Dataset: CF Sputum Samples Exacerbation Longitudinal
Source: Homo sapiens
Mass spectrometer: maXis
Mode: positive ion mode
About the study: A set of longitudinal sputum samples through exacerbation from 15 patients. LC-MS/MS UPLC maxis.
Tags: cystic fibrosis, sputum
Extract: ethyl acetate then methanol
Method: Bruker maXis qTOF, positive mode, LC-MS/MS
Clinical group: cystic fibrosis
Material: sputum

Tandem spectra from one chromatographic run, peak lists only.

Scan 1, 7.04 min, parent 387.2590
364.657/1.00  385.184/1.00  339.352/0.89  385.297/0.81  318.993/0.77  299.908/0.72  370.884/0.72  293.137/0.69  331.867/0.68  384.745/0.59

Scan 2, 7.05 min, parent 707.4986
707.499/1.00  184.074/0.08  583.767/0.07  506.276/0.05  517.008/0.04  135.005/0.04  576.753/0.04  585.653/0.04  474.847/0.04  614.281/0.04

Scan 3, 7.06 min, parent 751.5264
751.525/1.00  617.922/0.17  520.838/0.15  184.078/0.15  614.537/0.15  475.337/0.15  361.287/0.14  220.932/0.14  358.119/0.14  371.188/0.13

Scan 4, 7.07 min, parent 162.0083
135.103/1.00  134.096/0.89  137.085/0.61  127.939/0.56  124.971/0.55  149.120/0.55  115.967/0.54  88.956/0.50  138.953/0.50  101.949/0.48

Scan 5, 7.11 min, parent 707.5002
707.497/1.00  184.075/0.94  562.778/0.37  577.796/0.34  578.815/0.29  140.145/0.28  271.095/0.28  119.088/0.27  298.919/0.27  618.763/0.26

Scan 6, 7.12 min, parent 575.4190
575.421/1.00  254.009/0.02  271.115/0.02  303.150/0.02  104.109/0.02  552.280/0.02  569.108/0.02  363.233/0.02  470.818/0.02  192.106/0.02

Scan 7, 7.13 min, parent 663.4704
663.471/1.00  490.283/0.17  104.107/0.17  193.086/0.15  107.967/0.14  368.180/0.14  492.277/0.14  143.087/0.13  477.226/0.13  337.200/0.12

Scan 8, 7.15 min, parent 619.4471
619.445/1.00  183.060/0.09  515.289/0.08  393.669/0.08  338.180/0.08  516.315/0.08  186.028/0.08  605.150/0.08  132.990/0.07  185.004/0.07

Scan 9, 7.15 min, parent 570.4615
133.084/1.00  177.109/0.74  323.892/0.72  490.490/0.69  177.131/0.67  252.239/0.56  481.234/0.55  283.191/0.54  391.308/0.54  396.847/0.54

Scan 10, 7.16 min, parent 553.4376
424.994/1.00  190.144/0.97  177.117/0.95  265.271/0.91  108.052/0.86  465.332/0.86  442.991/0.84  297.236/0.81  309.139/0.81  324.853/0.81

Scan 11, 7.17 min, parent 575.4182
575.419/1.00  402.784/0.06  456.922/0.06  448.786/0.06  410.864/0.05  398.804/0.05  184.070/0.05  380.331/0.05  320.196/0.05  458.195/0.04

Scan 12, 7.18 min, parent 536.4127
104.108/1.00  536.413/0.56  184.077/0.50  125.000/0.27  533.393/0.20  185.078/0.15  455.850/0.13  235.142/0.13  212.947/0.13  420.862/0.13

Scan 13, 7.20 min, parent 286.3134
136.933/1.00  162.947/0.92  104.107/0.78  176.900/0.74  270.922/0.61  182.936/0.60  224.890/0.60  232.932/0.55  188.919/0.54  207.938/0.51

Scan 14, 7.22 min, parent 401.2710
399.311/1.00  277.191/0.14  210.160/0.12  230.995/0.12  132.091/0.11  362.926/0.11  215.186/0.11  270.231/0.11  119.091/0.11  301.914/0.11

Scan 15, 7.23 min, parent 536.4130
104.108/1.00  536.416/0.36  456.824/0.32  511.186/0.20  125.001/0.18  393.819/0.18  526.650/0.17  383.817/0.16  189.045/0.16  282.114/0.16

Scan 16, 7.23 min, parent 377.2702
294.902/1.00  161.135/0.62  278.900/0.51  312.914/0.50  177.168/0.46  121.102/0.45  129.068/0.43  279.123/0.42  129.130/0.40  165.169/0.40

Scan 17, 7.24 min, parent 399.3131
399.311/1.00  255.127/0.06  96.084/0.04  231.095/0.04  133.070/0.04  163.040/0.04  217.100/0.04  263.236/0.04  266.309/0.04  284.106/0.04

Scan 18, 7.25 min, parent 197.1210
174.975/1.00  156.965/0.75  176.980/0.54  140.960/0.52  131.003/0.47  158.966/0.45  180.971/0.35  91.058/0.32  149.074/0.31  86.028/0.30

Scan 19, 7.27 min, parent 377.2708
294.903/1.00  119.088/0.76  312.914/0.72  117.073/0.62  321.222/0.58  145.103/0.50  130.075/0.50  185.134/0.47  335.933/0.47  107.089/0.46

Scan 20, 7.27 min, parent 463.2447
343.197/1.00  361.209/0.27  344.198/0.26  362.212/0.17  345.208/0.17  339.234/0.15  301.197/0.09  183.033/0.08  226.900/0.08  391.154/0.08

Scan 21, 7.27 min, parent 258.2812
236.946/1.00  216.928/0.63  234.945/0.59  254.956/0.51  217.925/0.46  200.933/0.40  209.978/0.38  133.104/0.32  243.936/0.31  252.957/0.31

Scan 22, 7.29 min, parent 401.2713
399.313/1.00  299.192/0.21  246.900/0.15  361.203/0.15  241.106/0.14  319.199/0.13  266.290/0.13  292.901/0.13  260.997/0.12  297.902/0.12

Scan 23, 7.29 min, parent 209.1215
131.004/1.00  112.990/0.64  98.976/0.52  149.016/0.36  91.053/0.30  168.113/0.26  181.107/0.26  153.021/0.24  139.957/0.23  122.052/0.22

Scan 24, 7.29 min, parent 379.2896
171.116/1.00  143.084/0.77  177.166/0.77  189.164/0.71  217.156/0.66  287.236/0.66  129.068/0.65  119.092/0.62  121.102/0.62  145.100/0.61

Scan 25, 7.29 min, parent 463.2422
343.198/1.00  344.198/0.37  361.208/0.24  345.197/0.17  415.293/0.13  274.207/0.12  345.230/0.12  310.965/0.12  460.797/0.11  349.167/0.11

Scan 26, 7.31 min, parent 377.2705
129.070/1.00  259.209/0.97  133.100/0.95  117.073/0.91  276.892/0.70  312.908/0.68  112.027/0.65  338.883/0.65  203.176/0.64  269.227/0.64

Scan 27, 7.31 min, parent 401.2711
399.313/1.00  121.106/0.54  228.188/0.52  359.257/0.52  328.888/0.51  317.201/0.50  339.220/0.47  295.199/0.46  331.219/0.45  267.119/0.43

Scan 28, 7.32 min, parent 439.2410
337.209/1.00  319.198/0.60  320.199/0.18  355.222/0.14  338.211/0.12  112.990/0.11  172.983/0.11  240.032/0.11  240.918/0.10  131.003/0.10

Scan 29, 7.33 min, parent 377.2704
312.918/1.00  131.085/0.58  331.223/0.53  258.876/0.44  342.866/0.43  276.886/0.39  329.193/0.39  119.084/0.39  284.868/0.39  121.108/0.38

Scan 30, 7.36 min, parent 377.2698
312.915/1.00  310.918/0.66  258.879/0.54  276.894/0.52  254.915/0.42  330.923/0.38  294.908/0.36  117.073/0.35  172.960/0.32  272.889/0.32

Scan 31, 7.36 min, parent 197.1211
174.973/1.00  156.964/0.56  138.953/0.55  176.980/0.38  158.974/0.37  140.964/0.31  174.116/0.25  134.942/0.23  162.959/0.23  103.055/0.22

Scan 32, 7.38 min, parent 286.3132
198.915/1.00  212.924/0.75  234.935/0.61  260.937/0.59  203.914/0.59  173.107/0.54  95.031/0.51  239.933/0.49  244.885/0.46  262.930/0.45

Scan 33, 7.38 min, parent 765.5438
765.547/1.00  184.076/0.47  628.354/0.15  144.081/0.14  133.088/0.14  707.492/0.14  761.600/0.14  125.002/0.13  300.688/0.13  331.291/0.13

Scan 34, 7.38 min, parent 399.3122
399.312/1.00  341.182/0.37  126.037/0.29  312.054/0.29  318.872/0.29  274.840/0.25  139.036/0.24  318.198/0.24  125.007/0.24  340.229/0.24

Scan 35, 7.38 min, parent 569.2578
569.256/1.00  442.522/0.30  486.812/0.30  266.904/0.28  107.972/0.27  463.874/0.27  504.835/0.24  176.993/0.24  321.048/0.24  339.888/0.24

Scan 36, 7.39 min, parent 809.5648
184.077/1.00  626.525/0.21  146.985/0.17  749.522/0.16  627.541/0.16  692.816/0.16  207.999/0.15  641.826/0.15  620.224/0.15  185.080/0.15

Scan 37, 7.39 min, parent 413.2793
337.209/1.00  313.205/0.69  292.908/0.63  293.893/0.57  356.873/0.52  339.221/0.51  326.146/0.49  381.776/0.49  288.893/0.48  318.904/0.47

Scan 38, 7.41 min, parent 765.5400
765.544/1.00  292.279/0.32  646.766/0.30  143.082/0.22  98.985/0.21  164.012/0.19  184.074/0.19  420.068/0.19  133.081/0.19  649.740/0.19

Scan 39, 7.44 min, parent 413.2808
370.887/1.00  392.864/0.64  180.952/0.62  388.908/0.61  189.021/0.58  309.910/0.55  319.199/0.54  328.872/0.54  113.013/0.52  163.020/0.52

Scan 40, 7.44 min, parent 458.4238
174.150/1.00  399.082/0.33  401.088/0.31  157.135/0.27  325.308/0.26  253.084/0.26  319.202/0.26  95.092/0.25  192.169/0.25  360.904/0.24

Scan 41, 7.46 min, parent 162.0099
135.107/1.00  136.978/0.67  101.953/0.63  146.084/0.63  100.933/0.50  134.095/0.50  104.054/0.48  149.120/0.46  128.985/0.45  131.062/0.45

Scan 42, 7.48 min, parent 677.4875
677.486/1.00  158.964/0.21  472.486/0.17  592.798/0.14  403.131/0.12  566.902/0.12  595.282/0.11  474.816/0.11  376.846/0.10  539.766/0.10

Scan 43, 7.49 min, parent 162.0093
135.105/1.00  148.115/0.86  149.120/0.64  120.081/0.54  122.944/0.53  133.982/0.53  145.077/0.53  131.979/0.47  134.098/0.47  140.032/0.47

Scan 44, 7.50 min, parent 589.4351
589.435/1.00  133.091/0.03  422.716/0.03  398.156/0.03  473.313/0.03  551.878/0.03  437.129/0.03  416.860/0.03  184.076/0.02  370.265/0.02

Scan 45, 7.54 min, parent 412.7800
331.217/1.00  353.268/0.79  387.249/0.70  337.214/0.62  370.893/0.49  313.205/0.43  345.213/0.40  301.153/0.40  323.223/0.38  319.196/0.37

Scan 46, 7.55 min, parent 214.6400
131.004/1.00  133.976/0.61  143.986/0.54  192.945/0.53  191.949/0.50  170.012/0.47  167.023/0.47  176.956/0.46  115.977/0.44  131.080/0.44

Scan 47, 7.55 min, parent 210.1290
131.002/1.00  158.969/0.68  113.997/0.47  98.979/0.44  104.986/0.43  140.962/0.43  119.087/0.41  129.003/0.38  112.990/0.37  165.064/0.37

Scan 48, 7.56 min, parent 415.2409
313.209/1.00  295.196/0.35  339.227/0.31  337.211/0.28  349.228/0.26  163.021/0.24  331.219/0.20  131.021/0.18  295.072/0.15  357.878/0.15

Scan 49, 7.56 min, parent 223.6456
131.003/1.00  149.012/0.49  142.976/0.21  144.000/0.20  99.979/0.20  222.126/0.19  139.999/0.18  158.972/0.17  165.066/0.17  194.994/0.17

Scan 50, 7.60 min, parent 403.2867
136.933/1.00  317.204/0.67  295.239/0.57  300.295/0.57  159.082/0.55  320.866/0.54  224.908/0.53  332.908/0.53  316.882/0.49  246.163/0.48

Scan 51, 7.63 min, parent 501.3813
501.375/1.00  331.223/0.20  231.152/0.18  369.752/0.18  361.240/0.17  389.858/0.16  302.146/0.16  295.180/0.15  421.211/0.15  315.230/0.15

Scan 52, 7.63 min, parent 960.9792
299.202/1.00  353.265/0.64  512.848/0.52  300.919/0.50  824.653/0.43  496.858/0.41  633.909/0.41  629.442/0.39  703.533/0.39  300.200/0.38

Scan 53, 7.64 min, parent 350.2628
231.145/1.00  313.208/0.72  331.220/0.71  295.197/0.68  223.051/0.68  112.030/0.52  131.003/0.38  332.222/0.25  149.013/0.23  296.203/0.22

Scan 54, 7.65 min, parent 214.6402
131.001/1.00  149.016/0.96  171.094/0.34  109.104/0.33  113.993/0.32  156.968/0.32  163.027/0.32  174.968/0.29  135.056/0.28  190.037/0.27

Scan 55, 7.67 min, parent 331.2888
95.086/1.00  109.102/1.00  123.116/0.67  99.080/0.36  97.101/0.30  295.202/0.30  119.088/0.28  221.139/0.28  142.072/0.27  151.149/0.27

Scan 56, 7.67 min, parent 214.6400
131.003/1.00  149.015/0.65  112.993/0.38  125.986/0.30  158.934/0.27  129.076/0.26  140.148/0.26  161.964/0.26  171.013/0.25  203.057/0.24

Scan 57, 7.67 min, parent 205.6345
131.003/1.00  149.013/0.77  134.996/0.45  100.990/0.43  112.994/0.43  124.989/0.42  132.008/0.37  98.977/0.34  168.945/0.31  103.023/0.27

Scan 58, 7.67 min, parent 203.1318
131.004/1.00  132.005/0.37  149.013/0.34  153.066/0.27  188.143/0.26  118.978/0.26  143.998/0.26  147.008/0.25  163.007/0.24  107.084/0.22

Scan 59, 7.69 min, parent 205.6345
149.014/1.00  131.004/0.88  126.035/0.60  181.963/0.55  98.977/0.50  97.972/0.50  105.077/0.50  110.978/0.45  201.057/0.43  99.981/0.43

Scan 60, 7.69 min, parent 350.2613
231.149/1.00  313.284/0.68  331.220/0.57  230.932/0.49  261.914/0.43  131.085/0.42  285.073/0.42  282.916/0.40  295.191/0.40  342.174/0.40

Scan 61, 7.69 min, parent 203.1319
95.088/1.00  131.004/0.74  191.128/0.57  183.963/0.55  116.998/0.53  158.974/0.53  167.037/0.51  162.012/0.49  143.998/0.46  149.013/0.45

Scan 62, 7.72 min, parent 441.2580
339.222/1.00  357.237/0.50  340.227/0.41  321.211/0.32  163.035/0.26  195.027/0.25  150.948/0.21  297.188/0.21  198.963/0.18  323.214/0.18

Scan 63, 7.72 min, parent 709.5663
353.269/1.00  379.283/0.57  184.075/0.52  418.870/0.49  262.256/0.39  241.979/0.38  661.435/0.37  378.344/0.36  542.777/0.35  619.293/0.35

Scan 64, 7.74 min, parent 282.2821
111.081/1.00  185.052/0.58  264.271/0.55  97.066/0.53  183.038/0.52  104.111/0.51  187.898/0.51  128.108/0.48  135.005/0.48  183.963/0.46

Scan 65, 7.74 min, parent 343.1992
343.199/1.00  105.005/0.24  211.066/0.17  155.042/0.17  165.059/0.13  325.183/0.13  121.106/0.12  197.054/0.12  281.115/0.12  180.051/0.12

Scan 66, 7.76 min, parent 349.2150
226.954/1.00  124.021/0.79  194.896/0.74  297.181/0.73  302.890/0.70  125.000/0.67  345.217/0.63  167.034/0.62  202.068/0.61  340.237/0.58

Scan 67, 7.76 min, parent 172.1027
110.976/1.00  137.022/0.91  161.016/0.73  93.072/0.62  126.046/0.53  129.072/0.53  150.062/0.52  124.991/0.51  91.056/0.49  119.082/0.49

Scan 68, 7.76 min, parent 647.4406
343.197/1.00  344.202/0.33  361.210/0.29  362.212/0.15  345.208/0.09  327.226/0.06  363.215/0.04  120.085/0.04  198.194/0.04  237.149/0.03

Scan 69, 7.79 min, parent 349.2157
339.226/1.00  321.220/0.70  109.104/0.56  159.115/0.54  107.086/0.52  257.127/0.49  300.898/0.49  194.906/0.48  325.215/0.48  208.976/0.45

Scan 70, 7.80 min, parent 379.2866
337.210/1.00  339.228/0.60  338.213/0.38  294.907/0.32  110.981/0.31  312.896/0.30  225.057/0.29  198.135/0.29  248.881/0.28  326.930/0.28

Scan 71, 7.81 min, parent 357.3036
135.116/1.00  121.103/0.75  339.223/0.66  337.203/0.58  95.086/0.53  149.136/0.52  247.244/0.36  137.132/0.33  125.096/0.30  131.002/0.30

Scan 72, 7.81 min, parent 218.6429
131.003/1.00  149.014/0.73  112.991/0.69  132.005/0.33  121.102/0.32  100.994/0.24  113.100/0.23  127.118/0.23  98.106/0.22  108.090/0.22

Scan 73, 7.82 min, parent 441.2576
339.225/1.00  321.214/0.55  357.233/0.38  340.224/0.28  131.003/0.22  319.197/0.22  322.215/0.18  280.168/0.15  324.903/0.14  397.186/0.13

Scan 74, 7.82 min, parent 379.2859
337.213/1.00  319.195/0.92  135.123/0.44  320.201/0.36  282.910/0.30  313.920/0.27  283.171/0.27  312.912/0.26  377.240/0.26  193.050/0.26

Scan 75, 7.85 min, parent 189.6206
95.996/1.00  150.093/0.98  101.985/0.94  161.102/0.89  134.945/0.87  128.020/0.84  149.123/0.84  109.104/0.83  160.090/0.83  162.048/0.72

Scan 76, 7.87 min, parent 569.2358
569.236/1.00  525.345/0.20  297.192/0.10  226.952/0.10  525.340/0.10  469.208/0.08  158.967/0.08  471.008/0.08  430.856/0.08  479.337/0.08

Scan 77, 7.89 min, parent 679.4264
150.128/1.00  336.944/0.30  288.927/0.28  676.015/0.28  564.791/0.26  679.422/0.26  263.130/0.25  525.240/0.25  283.097/0.24  391.229/0.24

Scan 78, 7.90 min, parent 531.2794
119.087/1.00  133.065/0.33  120.091/0.12  263.131/0.11  91.054/0.09  111.042/0.09  156.072/0.08  205.087/0.08  135.082/0.08  201.096/0.08

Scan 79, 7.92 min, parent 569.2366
569.236/1.00  226.954/0.10  357.246/0.07  456.828/0.06  455.867/0.06  525.340/0.06  220.033/0.06  145.994/0.06  440.832/0.05  405.244/0.05

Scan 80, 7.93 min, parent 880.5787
553.261/1.00  554.262/0.41  555.267/0.11  653.724/0.06  556.272/0.06  571.270/0.06  773.687/0.05  550.527/0.05  653.632/0.05  819.477/0.05

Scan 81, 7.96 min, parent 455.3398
455.339/1.00  195.934/0.12  369.258/0.10  453.335/0.10  331.229/0.09  321.215/0.08  104.113/0.08  124.998/0.08  268.141/0.08  292.912/0.07

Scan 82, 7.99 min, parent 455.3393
455.336/1.00  184.071/0.20  191.095/0.19  169.025/0.18  389.016/0.18  359.197/0.18  172.952/0.18  267.164/0.18  248.922/0.17  163.020/0.16

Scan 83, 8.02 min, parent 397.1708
147.118/1.00  365.149/0.57  161.138/0.48  356.146/0.38  189.165/0.32  365.651/0.24  339.288/0.23  381.675/0.18  313.213/0.16  379.660/0.16

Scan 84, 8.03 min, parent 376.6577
147.119/1.00  330.932/0.21  189.165/0.21  356.141/0.15  91.055/0.13  133.104/0.12  357.780/0.12  174.145/0.12  352.914/0.11  161.135/0.11

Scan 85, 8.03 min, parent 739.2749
719.294/1.00  660.294/0.69  739.273/0.69  184.073/0.66  721.258/0.66  720.299/0.63  659.283/0.48  722.259/0.45  611.832/0.44  362.088/0.42

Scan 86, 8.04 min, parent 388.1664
345.213/1.00  147.120/0.50  363.224/0.45  109.102/0.30  346.215/0.23  149.024/0.22  287.142/0.22  365.147/0.21  363.278/0.20  190.169/0.19

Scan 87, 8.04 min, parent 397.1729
147.119/1.00  356.143/0.49  351.232/0.45  365.160/0.44  189.164/0.39  349.209/0.31  133.107/0.28  337.207/0.26  369.300/0.26  365.656/0.26

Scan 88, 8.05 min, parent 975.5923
659.294/1.00  660.297/0.41  339.291/0.22  677.299/0.15  661.297/0.14  335.260/0.10  338.275/0.10  193.092/0.08  340.300/0.08  366.018/0.07

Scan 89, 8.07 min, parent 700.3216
659.291/1.00  660.299/0.24  661.306/0.13  339.298/0.10  664.339/0.08  528.291/0.06  638.296/0.05  236.242/0.05  490.698/0.05  614.740/0.05

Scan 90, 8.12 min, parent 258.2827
236.950/1.00  155.928/0.65  234.941/0.60  252.957/0.54  208.096/0.52  132.925/0.45  198.918/0.44  200.931/0.40  200.955/0.39  253.144/0.39

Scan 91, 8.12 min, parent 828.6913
184.076/1.00  226.960/0.20  425.316/0.15  146.984/0.12  185.071/0.12  773.512/0.10  700.743/0.10  618.778/0.10  717.778/0.10  826.689/0.10

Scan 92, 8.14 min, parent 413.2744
337.211/1.00  339.228/0.71  345.214/0.48  357.235/0.40  256.126/0.32  298.084/0.31  257.108/0.30  301.143/0.30  377.275/0.28  332.233/0.26

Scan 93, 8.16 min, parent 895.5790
553.262/1.00  554.266/0.27  555.268/0.14  184.084/0.07  556.260/0.07  744.273/0.07  301.219/0.05  111.119/0.05  477.222/0.05  571.279/0.05

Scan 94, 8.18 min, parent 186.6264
129.094/1.00  134.099/0.89  118.936/0.68  149.120/0.68  122.043/0.58  126.975/0.48

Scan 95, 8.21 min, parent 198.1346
174.979/1.00  156.961/0.90  158.974/0.66  138.952/0.62  113.990/0.61  140.957/0.49  175.975/0.47  134.944/0.44  159.942/0.43  168.966/0.38

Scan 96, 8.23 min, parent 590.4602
590.460/1.00  104.108/0.87  381.306/0.27  331.220/0.25  339.222/0.24  508.364/0.23  359.257/0.23  488.227/0.22  347.180/0.22  370.875/0.22

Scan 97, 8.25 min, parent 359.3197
109.101/1.00  95.086/0.83  137.137/0.49  107.077/0.43  113.134/0.40  161.962/0.39  257.143/0.38  205.075/0.37  242.911/0.37  341.311/0.37

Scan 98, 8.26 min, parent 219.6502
131.003/1.00  149.013/0.71  98.974/0.52  112.991/0.38  167.022/0.29  133.039/0.21  150.018/0.19  100.973/0.18  100.997/0.17  133.013/0.16

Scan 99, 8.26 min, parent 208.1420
131.003/1.00  121.045/0.56  112.991/0.54  125.985/0.53  119.021/0.46  142.020/0.42  167.016/0.42  167.046/0.40  203.063/0.40  127.984/0.38

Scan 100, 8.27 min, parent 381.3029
341.241/1.00  131.004/0.97  112.030/0.67  223.050/0.56  323.227/0.45  359.252/0.36  149.014/0.34  153.007/0.33  114.025/0.31  98.976/0.30

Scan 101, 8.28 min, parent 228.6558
131.001/1.00  133.010/0.53  109.100/0.50  170.966/0.46  117.073/0.44  187.124/0.43  164.145/0.42  167.021/0.39  97.946/0.36  121.099/0.36

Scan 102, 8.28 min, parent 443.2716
341.240/1.00  323.231/0.82  359.253/0.48  324.229/0.39  342.245/0.23  325.248/0.21  104.109/0.18  378.281/0.18  125.898/0.17  331.215/0.16

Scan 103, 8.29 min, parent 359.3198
341.239/1.00  339.223/0.80  131.001/0.50  95.086/0.40  97.101/0.28  357.237/0.27  149.012/0.25  109.101/0.23  138.141/0.23  147.010/0.23

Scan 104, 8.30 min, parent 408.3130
339.226/1.00  321.213/0.75  322.213/0.34  340.229/0.24  250.181/0.19  178.124/0.19  357.234/0.17  251.184/0.15  164.106/0.14  201.085/0.14

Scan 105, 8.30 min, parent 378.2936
355.200/1.00  112.027/0.97  305.173/0.95  267.281/0.80  204.142/0.78  113.032/0.76  139.143/0.71  237.106/0.71  339.219/0.70  189.013/0.67

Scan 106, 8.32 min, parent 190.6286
149.122/1.00  148.110/0.59  146.097/0.42  91.056/0.42  170.114/0.41  181.051/0.40  105.073/0.37  142.999/0.35  105.000/0.32  134.100/0.32

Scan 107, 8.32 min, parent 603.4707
339.224/1.00  321.214/0.37  357.230/0.27  340.225/0.20  322.221/0.18  426.320/0.14  249.167/0.14  465.255/0.11  121.099/0.11  123.041/0.11

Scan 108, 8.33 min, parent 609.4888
327.232/1.00  553.365/0.16  249.167/0.14  328.234/0.13  200.959/0.12  125.031/0.11  142.954/0.10  213.011/0.10  400.200/0.09  313.176/0.09

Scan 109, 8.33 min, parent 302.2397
229.120/1.00  91.060/0.95  202.102/0.94  265.161/0.88  283.161/0.77  212.243/0.74  239.142/0.68  186.925/0.67  300.313/0.65  216.051/0.61

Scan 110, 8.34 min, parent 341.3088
231.065/1.00  323.239/0.98  236.910/0.80  304.301/0.75  265.145/0.71  109.103/0.70  298.301/0.65  95.085/0.64  123.114/0.62  232.932/0.59

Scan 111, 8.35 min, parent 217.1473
131.002/1.00  149.012/0.48  109.102/0.20  159.110/0.19  98.976/0.18  152.955/0.18  112.989/0.17  167.024/0.16  137.130/0.15  128.988/0.15

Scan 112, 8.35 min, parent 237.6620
131.002/1.00  112.991/0.46  149.014/0.37  167.027/0.18  100.991/0.10  109.106/0.10  123.119/0.10  98.979/0.10  111.115/0.10  181.158/0.09

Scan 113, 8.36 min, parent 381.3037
131.004/1.00  323.233/0.85  359.252/0.62  342.242/0.59  360.247/0.58  341.238/0.58  134.993/0.56  112.990/0.55  381.303/0.51  112.027/0.44

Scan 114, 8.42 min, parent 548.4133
376.398/1.00  394.406/0.49  377.404/0.37  155.010/0.22  173.024/0.17  474.376/0.16  548.410/0.16  476.288/0.13  236.233/0.12  530.419/0.10

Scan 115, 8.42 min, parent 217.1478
131.002/1.00  149.014/0.61  160.116/0.33  102.096/0.23  180.968/0.23  136.122/0.23  170.189/0.22  100.997/0.21  123.114/0.20  95.088/0.19

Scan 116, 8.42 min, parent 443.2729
359.252/1.00  341.240/0.83  323.230/0.52  342.246/0.16  137.024/0.16  360.264/0.14  343.247/0.13  361.248/0.12  324.233/0.11  441.319/0.11

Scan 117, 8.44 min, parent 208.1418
131.003/1.00  108.094/0.41  149.015/0.37  123.076/0.31  130.005/0.26  134.075/0.13  181.059/0.05

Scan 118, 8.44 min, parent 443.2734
341.239/1.00  323.227/0.87  359.250/0.77  360.256/0.51  342.244/0.43  324.234/0.31  125.005/0.25  422.352/0.23  377.259/0.23  284.912/0.21
